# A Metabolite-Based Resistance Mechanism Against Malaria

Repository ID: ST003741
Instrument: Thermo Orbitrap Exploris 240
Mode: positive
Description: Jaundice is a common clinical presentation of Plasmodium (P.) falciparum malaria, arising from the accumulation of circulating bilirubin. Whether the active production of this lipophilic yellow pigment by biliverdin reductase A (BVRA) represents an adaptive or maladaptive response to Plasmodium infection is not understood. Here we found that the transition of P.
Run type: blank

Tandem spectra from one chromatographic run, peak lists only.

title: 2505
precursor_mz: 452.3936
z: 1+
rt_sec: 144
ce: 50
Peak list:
59.255, 53
89.060, 100
105.077, 46
119.540, 51
267.462, 48

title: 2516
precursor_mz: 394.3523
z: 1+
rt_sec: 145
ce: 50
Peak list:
50.135, 85
323.258, 100
362.735, 82

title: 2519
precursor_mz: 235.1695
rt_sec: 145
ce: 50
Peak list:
50.816, 85
134.347, 83
224.688, 100

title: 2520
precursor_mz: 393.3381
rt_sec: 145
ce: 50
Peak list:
66.124, 22
92.452, 22
139.384, 21
322.252, 100
358.469, 21

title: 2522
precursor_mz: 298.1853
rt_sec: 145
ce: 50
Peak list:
51.630, 77
61.057, 82
81.901, 83
110.610, 83
152.039, 100
155.286, 98
276.394, 92

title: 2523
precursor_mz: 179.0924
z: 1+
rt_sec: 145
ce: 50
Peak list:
44.158, 94
57.857, 100

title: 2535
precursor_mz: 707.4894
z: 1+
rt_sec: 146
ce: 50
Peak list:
181.837, 51
285.894, 51
327.078, 95
349.916, 60
383.139, 62
439.205, 87
450.400, 56
495.269, 100
551.324, 66

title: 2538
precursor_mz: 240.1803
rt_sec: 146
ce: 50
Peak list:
88.493, 93
96.284, 91
119.469, 90
137.773, 89
228.431, 100

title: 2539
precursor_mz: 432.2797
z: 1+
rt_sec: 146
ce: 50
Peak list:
53.967, 74
95.864, 96
120.013, 100
206.911, 89
391.726, 93

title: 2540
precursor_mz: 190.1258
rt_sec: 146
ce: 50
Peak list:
46.893, 73
47.633, 77
48.545, 80
50.674, 82
89.634, 73
122.209, 92
127.406, 82
154.177, 86
190.127, 100

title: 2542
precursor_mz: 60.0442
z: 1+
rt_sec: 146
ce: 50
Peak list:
42.034, 1
43.018, 31
60.044, 100

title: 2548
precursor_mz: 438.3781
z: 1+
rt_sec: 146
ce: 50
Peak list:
56.382, 60
89.060, 100
128.323, 65
277.781, 76
